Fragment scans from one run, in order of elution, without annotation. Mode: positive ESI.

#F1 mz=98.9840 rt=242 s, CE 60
ProductMz	Rel. Int.
98.984	1000
80.973	30
62.963	9

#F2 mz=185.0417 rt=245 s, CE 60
ProductMz	Rel. Int.
116.972	1000
117.980	728
58.943	348
57.935	283
106.963	138
75.945	137
185.043	111
88.953	75
161.970	71
102.956	62

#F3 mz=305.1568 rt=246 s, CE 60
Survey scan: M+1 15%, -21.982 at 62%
ProductMz	Rel. Int.
305.157	1000
196.933	43
302.954	35
57.034	28

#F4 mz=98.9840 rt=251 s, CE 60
ProductMz	Rel. Int.
98.984	1000
80.973	31
62.963	9
81.070	7

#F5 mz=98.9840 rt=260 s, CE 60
ProductMz	Rel. Int.
98.984	1000
80.973	27
62.963	7
81.070	6

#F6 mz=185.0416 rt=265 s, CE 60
ProductMz	Rel. Int.
116.972	1000
117.980	813
58.943	341
57.935	325
106.964	202
88.952	108
75.945	101
185.042	79
161.970	68
84.960	65

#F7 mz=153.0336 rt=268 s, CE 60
ProductMz	Rel. Int.
84.960	1000
111.023	300
56.965	196
97.007	182
88.952	148
78.997	132
102.970	116
125.039	80
106.963	67
58.943	55

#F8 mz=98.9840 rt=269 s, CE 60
ProductMz	Rel. Int.
98.984	1000
80.973	28
62.963	9
81.070	7

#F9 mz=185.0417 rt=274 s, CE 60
ProductMz	Rel. Int.
116.972	1000
117.980	771
58.943	410
57.935	323
106.964	235
88.952	153
75.945	112
161.969	110
185.042	99
84.960	77

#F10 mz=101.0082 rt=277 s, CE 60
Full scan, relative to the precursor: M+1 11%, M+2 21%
ProductMz	Rel. Int.
55.054	1000
98.984	701
59.049	438
83.049	426
73.065	352

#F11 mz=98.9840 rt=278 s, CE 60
ProductMz	Rel. Int.
98.984	1000
80.973	32
62.963	8
81.070	7

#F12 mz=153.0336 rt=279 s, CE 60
ProductMz	Rel. Int.
84.960	1000
111.023	320
97.008	219
56.965	212
88.953	163
78.997	158
102.970	115
125.039	85
106.963	77
58.943	65

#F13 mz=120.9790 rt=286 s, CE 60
ProductMz	Rel. Int.
84.960	1000
56.965	377
88.952	212
106.963	148
70.980	130
97.007	125
102.970	111
57.935	99
60.958	97
111.023	96

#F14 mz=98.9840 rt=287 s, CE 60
ProductMz	Rel. Int.
98.984	1000
80.973	30
62.963	9
81.070	7

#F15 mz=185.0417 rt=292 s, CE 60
ProductMz	Rel. Int.
116.972	1000
117.980	843
58.943	410
57.935	314
106.963	217
88.952	200
185.042	135
75.945	118
161.970	89
156.975	85

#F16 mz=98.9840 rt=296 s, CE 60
ProductMz	Rel. Int.
98.984	1000
80.973	28
62.963	7

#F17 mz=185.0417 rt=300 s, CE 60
ProductMz	Rel. Int.
116.972	1000
117.980	798
58.943	387
57.935	369
88.953	194
106.964	171
185.042	124
75.945	107
174.985	87
102.956	82

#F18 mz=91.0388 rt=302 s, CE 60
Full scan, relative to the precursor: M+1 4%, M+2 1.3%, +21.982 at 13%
ProductMz	Rel. Int.
91.039	1000
72.937	100

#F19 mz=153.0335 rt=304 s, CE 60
ProductMz	Rel. Int.
84.960	1000
111.023	314
88.952	215
56.965	202
97.007	190
78.997	145
102.970	117
125.039	90
106.963	81
58.943	68

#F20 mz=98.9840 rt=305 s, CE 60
ProductMz	Rel. Int.
98.984	1000
80.973	30
62.963	7

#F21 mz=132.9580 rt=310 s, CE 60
ProductMz	Rel. Int.
105.003	1000
86.993	914
68.982	329
119.019	327
123.014	144
59.930	120
118.967	104
56.942	71
91.024	57
100.988	52

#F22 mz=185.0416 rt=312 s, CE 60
ProductMz	Rel. Int.
116.972	1000
117.980	777
58.943	350
57.935	329
88.952	243
106.964	169
75.945	114
185.042	109
104.948	104
102.956	70

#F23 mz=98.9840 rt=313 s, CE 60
ProductMz	Rel. Int.
98.984	1000
80.973	31
62.963	7

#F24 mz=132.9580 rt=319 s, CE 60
ProductMz	Rel. Int.
105.003	1000
86.993	870
68.982	341
119.019	318
123.014	142
59.930	92
118.967	79
91.024	57
56.942	51
101.008	38

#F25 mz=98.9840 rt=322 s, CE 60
ProductMz	Rel. Int.
98.984	1000
80.973	32
62.963	7

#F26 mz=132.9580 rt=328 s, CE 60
ProductMz	Rel. Int.
105.003	1000
86.993	947
68.982	348
119.019	327
123.014	157
59.930	119
118.967	81
56.942	60
91.024	55
101.008	48

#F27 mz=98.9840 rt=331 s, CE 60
ProductMz	Rel. Int.
98.984	1000
80.973	29
62.963	7

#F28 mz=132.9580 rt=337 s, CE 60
ProductMz	Rel. Int.
105.003	1000
86.993	897
68.982	317
119.019	310
123.014	156
59.930	99
118.967	69
91.024	53
56.942	52
100.988	46

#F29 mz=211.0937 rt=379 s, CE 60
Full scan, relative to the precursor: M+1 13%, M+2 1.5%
ProductMz	Rel. Int.
211.094	1000
121.974	638
84.960	586
167.071	527
79.055	513
55.934	480
72.937	450
193.228	439
139.928	438
70.065	437

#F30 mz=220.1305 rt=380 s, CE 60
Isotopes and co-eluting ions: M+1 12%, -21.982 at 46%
ProductMz	Rel. Int.
220.133	1000
136.062	448
56.965	221
102.971	218
58.927	166

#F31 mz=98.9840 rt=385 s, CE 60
ProductMz	Rel. Int.
98.984	1000
80.973	25
62.963	8

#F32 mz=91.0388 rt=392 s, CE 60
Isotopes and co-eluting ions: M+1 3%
ProductMz	Rel. Int.
91.039	1000
59.049	65

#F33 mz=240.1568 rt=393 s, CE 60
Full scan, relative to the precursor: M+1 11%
ProductMz	Rel. Int.
240.157	1000
98.984	49
208.131	34
142.948	20
154.074	19
55.934	18
58.065	14

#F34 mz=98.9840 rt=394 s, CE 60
ProductMz	Rel. Int.
98.984	1000
80.973	26
62.963	8

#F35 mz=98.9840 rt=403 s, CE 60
ProductMz	Rel. Int.
98.984	1000
80.973	26
62.963	9

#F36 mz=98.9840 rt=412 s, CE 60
ProductMz	Rel. Int.
98.984	1000
80.973	24
62.963	8

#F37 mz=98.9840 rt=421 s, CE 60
ProductMz	Rel. Int.
98.984	1000
80.973	23
62.963	6

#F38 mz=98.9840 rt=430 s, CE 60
ProductMz	Rel. Int.
98.984	1000
80.973	24
62.963	7

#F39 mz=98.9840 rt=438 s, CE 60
ProductMz	Rel. Int.
98.984	1000
80.973	25
62.963	8

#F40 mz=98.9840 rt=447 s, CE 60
ProductMz	Rel. Int.
98.984	1000
80.973	23
62.963	7

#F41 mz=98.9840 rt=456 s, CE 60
ProductMz	Rel. Int.
98.984	1000
80.973	23
62.963	7

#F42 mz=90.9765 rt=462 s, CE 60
ProductMz	Rel. Int.
59.049	1000
87.843	692
70.500	580
67.381	572
51.169	549

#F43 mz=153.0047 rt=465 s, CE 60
ProductMz	Rel. Int.
88.952	1000
84.960	761
111.023	385
60.958	334
56.965	278
125.039	249
106.963	169
70.980	168
97.007	165
78.997	150

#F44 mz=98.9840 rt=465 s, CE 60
ProductMz	Rel. Int.
98.984	1000
80.973	22
62.963	7

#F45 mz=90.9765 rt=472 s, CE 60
ProductMz	Rel. Int.
59.049	1000
87.886	742
50.924	538

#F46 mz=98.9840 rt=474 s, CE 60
ProductMz	Rel. Int.
98.984	1000
80.973	21
62.963	7

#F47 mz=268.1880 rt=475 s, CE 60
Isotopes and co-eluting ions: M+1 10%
ProductMz	Rel. Int.
268.188	1000
84.959	134
82.933	102
92.015	94
55.951	80

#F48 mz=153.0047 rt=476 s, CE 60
ProductMz	Rel. Int.
88.952	1000
84.960	632
111.023	359
60.958	303
56.965	269
125.039	233
106.963	207
70.980	177
97.008	149
78.997	117

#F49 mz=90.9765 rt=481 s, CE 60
ProductMz	Rel. Int.
59.049	1000
65.038	891
57.080	709

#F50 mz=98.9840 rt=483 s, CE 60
ProductMz	Rel. Int.
98.984	1000
80.973	18
62.963	7

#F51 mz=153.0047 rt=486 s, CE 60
ProductMz	Rel. Int.
88.952	1000
84.960	559
60.958	332
111.023	293
56.965	234
125.039	233
106.963	204
70.980	152
88.991	127
97.007	123

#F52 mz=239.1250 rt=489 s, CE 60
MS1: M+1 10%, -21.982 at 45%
ProductMz	Rel. Int.
98.984	1000
239.126	696
162.913	570
224.962	400
84.960	392
194.935	314
136.059	304
137.089	268
110.012	246

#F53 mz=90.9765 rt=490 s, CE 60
ProductMz	Rel. Int.
59.049	1000
73.038	432

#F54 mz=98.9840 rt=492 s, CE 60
ProductMz	Rel. Int.
98.984	1000
80.973	20
62.963	7

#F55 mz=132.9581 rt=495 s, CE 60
ProductMz	Rel. Int.
105.003	1000
86.993	860
119.019	354
68.982	330
123.014	142
59.930	75
91.024	56
101.008	56
118.967	51
56.942	41

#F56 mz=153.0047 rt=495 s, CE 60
ProductMz	Rel. Int.
88.952	1000
84.960	523
60.958	272
111.023	269
125.039	250
56.965	249
106.963	206
70.980	182
97.007	107
88.990	99

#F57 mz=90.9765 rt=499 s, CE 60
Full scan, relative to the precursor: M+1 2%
ProductMz	Rel. Int.
59.049	1000
58.961	787
73.009	590

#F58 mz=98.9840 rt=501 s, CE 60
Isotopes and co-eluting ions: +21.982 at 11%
ProductMz	Rel. Int.
98.984	1000
80.973	21
62.963	7

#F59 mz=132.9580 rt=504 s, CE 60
ProductMz	Rel. Int.
105.003	1000
86.993	862
68.982	358
119.019	350
123.014	132
59.930	71
91.024	64
101.008	64
56.942	55
118.967	52

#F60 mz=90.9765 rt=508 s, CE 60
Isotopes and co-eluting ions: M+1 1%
ProductMz	Rel. Int.
59.049	1000
57.966	811

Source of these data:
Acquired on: Thermo Q Exactive Orbitrap
Method: positive mode
Run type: standard
Material: cytokinins mix
Run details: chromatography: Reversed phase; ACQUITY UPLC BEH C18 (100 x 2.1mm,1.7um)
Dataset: Untargeted metabolomics of Quercus ilex seedlings under drought and Phytophthora cinnamomi inoculation stresses
